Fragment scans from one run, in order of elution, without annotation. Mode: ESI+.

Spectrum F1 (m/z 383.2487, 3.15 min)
strong (>30%): 323.2253
medium (5-30%): 341.2361 383.2526

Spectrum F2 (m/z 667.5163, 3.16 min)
strong (>30%): 323.2253 607.4941 667.5142
medium (5-30%): 309.2090 341.2345 383.2459
weak (<5%): 327.2203 401.2578 625.5056

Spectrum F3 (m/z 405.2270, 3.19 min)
strong (>30%): 405.2307
medium (5-30%): 323.2280 341.2399
weak (<5%): 345.2169 364.2531 388.2717

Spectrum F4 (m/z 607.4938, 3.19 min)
strong (>30%): 323.2254 607.4933
medium (5-30%): 341.2358
weak (<5%): 359.2455 547.2322 581.2595

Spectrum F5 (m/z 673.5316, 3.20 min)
strong (>30%): 329.2415 673.5312
medium (5-30%): 367.2825 389.2603 613.4937 631.5093
weak (<5%): 548.0267 578.0587 613.5228

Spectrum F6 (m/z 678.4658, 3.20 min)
strong (>30%): 184.0730 618.1810 678.4652
medium (5-30%): 618.1559
weak (<5%): 125.0032 334.1891 334.3056 334.3401 563.5211 617.1614 618.4067 661.4508

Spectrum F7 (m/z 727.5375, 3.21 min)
strong (>30%): 607.4910 667.5139
medium (5-30%): 309.2086 323.2263 341.2348 383.2506 443.2654 727.5424
weak (<5%): 327.2198 625.5135 668.5165 685.5209

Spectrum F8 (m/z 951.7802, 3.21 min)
strong (>30%): 667.5140
medium (5-30%): 323.2238 607.4957 891.7637 951.7810
weak (<5%): 309.2097 383.2479 685.5300

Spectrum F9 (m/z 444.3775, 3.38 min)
strong (>30%): 324.2278 342.2414 384.2461 444.3834
medium (5-30%): 59.0629 309.2115 310.2112 315.1826 323.2231 328.2269 341.2301 427.2910 427.3180
weak (<5%): 100.1108 209.1185 217.9606 315.1657 326.2127 341.2444 360.2528 402.2767 409.3546 427.3683

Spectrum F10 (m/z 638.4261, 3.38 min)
strong (>30%): 638.4233
medium (5-30%): 59.0620 582.2617
weak (<5%): 147.1191 165.0325 239.0846 337.0218 338.0260 353.1880 354.1872 393.0678 394.0870 526.1928 526.2217 578.1941 581.2441 581.2781 582.2889 621.2897 621.3094 621.4814 636.3787

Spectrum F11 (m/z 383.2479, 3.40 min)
strong (>30%): 323.2274
medium (5-30%): 324.2442 341.2323
weak (<5%): 59.0616 309.2123

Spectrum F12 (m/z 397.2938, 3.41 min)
strong (>30%): 173.0423 397.2949
medium (5-30%): 155.0331 285.1693 379.3607
weak (<5%): 59.0625 98.9800 191.0432

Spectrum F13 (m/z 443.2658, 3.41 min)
strong (>30%): 323.2253
medium (5-30%): 309.2092 324.2315 327.2108 341.2372 383.2309 383.2496 443.2672
weak (<5%): 98.9736 338.9933 339.0137 357.0038 401.2586

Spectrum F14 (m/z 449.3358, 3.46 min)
strong (>30%): 59.0628 449.3353
weak (<5%): 389.2524 407.2602 414.3477

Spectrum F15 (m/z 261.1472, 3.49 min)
strong (>30%): 98.9758 158.9945
medium (5-30%): 99.9790 140.0007 141.0028 142.0358 159.0319 159.9983 160.0051 160.0338 177.0043 200.0222 201.0205 201.0289 201.0689 220.0586 261.1481
weak (<5%): 56.9668 116.9817 141.0294 142.0205 149.0255 159.0480 159.9651 177.0441 200.9785 201.0542 244.1270

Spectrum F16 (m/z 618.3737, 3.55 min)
strong (>30%): 618.3741
medium (5-30%): 88.1129
weak (<5%): 119.0871 149.0184 228.2670 264.2717 411.3191 454.1592 455.3410 500.1384 520.5134 531.2596 531.2851 556.2532 558.1674 558.1942 559.1362 559.1674 562.2894 600.1619 600.4625 601.3121 601.4297 616.2053 616.3782

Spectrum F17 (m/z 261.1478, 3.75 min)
strong (>30%): 98.9754
medium (5-30%): 99.9787 140.0005 141.0041 141.0390 158.9961 159.0325 159.9997 160.0359 177.0056 200.0227 200.0599 201.0264 201.0586
weak (<5%): 116.9867 142.0344 158.0109 177.0448 178.0114 201.0732 219.0550 220.0574

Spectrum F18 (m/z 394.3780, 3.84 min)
strong (>30%): 59.0628 394.3745
medium (5-30%): 149.0237 150.0263 151.0287 152.0306 195.1198 377.3240
weak (<5%): 59.0889 71.0844 89.0600 168.0358 169.0365 170.0405 281.1685 335.3160 377.2943

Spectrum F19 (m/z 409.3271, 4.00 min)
strong (>30%): 149.0230 150.0263 392.2865
medium (5-30%): 167.0336 168.0362 280.1625 409.3261
weak (<5%): 57.0725 71.0868 113.1326 262.1509 279.1587

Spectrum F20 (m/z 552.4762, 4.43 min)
strong (>30%): 535.4553 552.4803
medium (5-30%): 177.1075 283.1806
weak (<5%): 88.1110 89.0595 133.0860 159.0846 459.0222 492.3008 535.1194

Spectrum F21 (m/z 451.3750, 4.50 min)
strong (>30%): 451.3727
medium (5-30%): 114.0911 391.2631
weak (<5%): 59.0626 102.1291 114.0669 126.9742 387.2346 389.2404 389.2572 390.1855 407.2599 409.2822 434.1999 434.2142

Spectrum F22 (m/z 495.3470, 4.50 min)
strong (>30%): 376.2877 436.3082
medium (5-30%): 394.2916 413.2635
weak (<5%): 98.9749 374.2712 454.3195 495.3439

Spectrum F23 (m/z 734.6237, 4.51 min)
strong (>30%): 397.2914 734.6237
medium (5-30%): 285.1668 396.3939 397.3946 415.3022
weak (<5%): 59.0627 173.0425 344.3462 396.2894

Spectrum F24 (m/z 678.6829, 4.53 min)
strong (>30%): 338.3412 339.3442 340.3472 341.3506 678.6829
medium (5-30%): 305.3101 322.3160 323.3227 341.0938
weak (<5%): 303.3007 304.3053 321.3122 324.3269 661.4315

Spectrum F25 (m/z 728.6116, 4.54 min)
strong (>30%): 149.0232 391.2831
medium (5-30%): 167.0336 261.1479 279.1582
weak (<5%): 113.1320 728.6131

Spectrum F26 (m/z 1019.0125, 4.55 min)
strong (>30%): 344.3492 681.6812
medium (5-30%): 1019.0117
weak (<5%): 343.3478

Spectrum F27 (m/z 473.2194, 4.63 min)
strong (>30%): 417.1577 473.2192
medium (5-30%): 147.0200 165.0308 361.0945
weak (<5%): 147.1164 210.9915 229.0024 305.0327 361.1914 417.2529

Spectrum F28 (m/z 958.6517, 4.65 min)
strong (>30%): 621.3065 958.6375
medium (5-30%): 509.1829 565.2447
weak (<5%): 335.1761

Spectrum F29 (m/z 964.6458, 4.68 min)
strong (>30%): 627.3174 964.6469
medium (5-30%): 645.3260
weak (<5%): 344.3483 621.3135 626.3131

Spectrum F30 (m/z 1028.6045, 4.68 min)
strong (>30%): 621.3082 638.3351
medium (5-30%): 565.2454 1028.6089
weak (<5%): 391.2839 509.1842

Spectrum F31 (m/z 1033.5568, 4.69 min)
strong (>30%): 413.2653 643.2872 1033.5599
weak (<5%): 621.3036

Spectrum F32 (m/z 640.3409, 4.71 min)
strong (>30%): 623.3104
medium (5-30%): 455.1275 510.1863 511.1888 566.2474 567.2509 622.3090 640.3377
weak (<5%): 223.0520 224.0555 272.2092 279.1139 280.1176 335.1754 336.1803 337.1822 454.1250 509.1826

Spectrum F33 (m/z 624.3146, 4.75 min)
strong (>30%): 624.3182
medium (5-30%): 511.1917 512.1949 568.2545
weak (<5%): 216.1464 223.0515 224.0542 225.0546 271.2073 272.2099 273.2102 279.1132 280.1165 281.1201 282.1246 336.1824 337.1835 338.1860 379.0926 399.0566 436.1623 454.1303 455.1296 456.1315 510.1940 567.2209 567.2552 622.3294

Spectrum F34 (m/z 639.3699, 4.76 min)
strong (>30%): 510.1868 566.2485 622.3080
medium (5-30%): 223.0525 272.2099 279.1154 280.1187 335.1775 336.1811 453.1227 454.1261 509.1841 565.2468 621.3084
weak (<5%): 215.1435 224.0556 271.2066

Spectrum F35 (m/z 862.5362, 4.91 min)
strong (>30%): 361.2733 387.2883 827.5203 845.5304
medium (5-30%): 363.2886 385.2740 644.2935 673.5189 802.2858 809.5065
weak (<5%): 203.1804 269.2277 313.2544 621.3018 643.2786 845.2794

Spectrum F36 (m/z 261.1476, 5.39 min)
strong (>30%): 98.9755 99.9801 141.0059
medium (5-30%): 117.9909 140.0043 141.0404 158.9941 159.0308 159.9994 160.0349 201.0191 201.0612 220.0583
weak (<5%): 177.0349

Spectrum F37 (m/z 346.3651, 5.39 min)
strong (>30%): 346.3652
weak (<5%): 88.1112 98.9840 102.1323 226.0053 298.3190 329.2811

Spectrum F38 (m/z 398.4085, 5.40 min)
strong (>30%): 59.0628 398.4059
medium (5-30%): 173.0426 174.0515 212.2384 256.9646 338.9500 338.9739 340.3529 363.1568 363.3551 381.3522 381.3731
weak (<5%): 58.8986 59.0888 337.9606 380.3538

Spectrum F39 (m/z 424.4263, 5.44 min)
strong (>30%): 59.0626 424.4255
medium (5-30%): 149.0226 239.1442 407.3315 407.3806
weak (<5%): 133.0883 389.3770

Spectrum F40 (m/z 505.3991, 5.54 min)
strong (>30%): 59.0629 505.3968
weak (<5%): 88.1120 114.0659 115.0682 386.2588 400.9684

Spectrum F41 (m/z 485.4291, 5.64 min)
strong (>30%): 59.0622 485.4316
medium (5-30%): 468.4210
weak (<5%): 88.1148 89.1226 184.1752

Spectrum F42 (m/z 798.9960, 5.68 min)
strong (>30%): 149.0226 391.2814
medium (5-30%): 167.0311 261.1498 279.1538 352.3560
weak (<5%): 113.1285 261.1387

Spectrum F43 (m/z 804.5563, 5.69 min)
strong (>30%): 219.1744 220.1777 804.5563
medium (5-30%): 221.1799 787.5298
weak (<5%): 222.1837 731.4689

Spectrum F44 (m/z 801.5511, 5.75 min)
strong (>30%): 219.1734 801.5437
medium (5-30%): 784.5207
weak (<5%): 203.1430 728.4586

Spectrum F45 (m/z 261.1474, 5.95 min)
strong (>30%): 98.9774 141.0045 158.9967 159.9992
medium (5-30%): 99.9821 138.9671 139.9930 140.0042 158.0164 159.0306 160.0377 200.0211 201.0642 220.0596 220.0917 242.9791
weak (<5%): 54.9864 178.0102 200.0570 219.0715

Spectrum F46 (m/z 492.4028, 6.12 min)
strong (>30%): 102.1280 475.2961 492.4069
medium (5-30%): 251.0456 307.1086 363.1703 419.2342
weak (<5%): 60.0836

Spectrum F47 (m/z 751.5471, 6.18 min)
strong (>30%): 579.5314 692.4949
medium (5-30%): 568.5048
weak (<5%): 327.2868

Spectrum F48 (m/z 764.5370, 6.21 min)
strong (>30%): 579.5321 623.5020 764.5315

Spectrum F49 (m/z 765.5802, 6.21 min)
strong (>30%): 580.5357 624.5035
medium (5-30%): 579.5333
weak (<5%): 623.4974

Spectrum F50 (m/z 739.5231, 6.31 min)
strong (>30%): 556.5043 680.4958
weak (<5%): 59.0626

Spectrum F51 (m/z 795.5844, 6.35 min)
strong (>30%): 579.5323
medium (5-30%): 262.0508 778.5547
weak (<5%): 606.5491

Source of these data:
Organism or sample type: Homo sapiens
Sample: material: subretinal fluid; clinical group: control
Project: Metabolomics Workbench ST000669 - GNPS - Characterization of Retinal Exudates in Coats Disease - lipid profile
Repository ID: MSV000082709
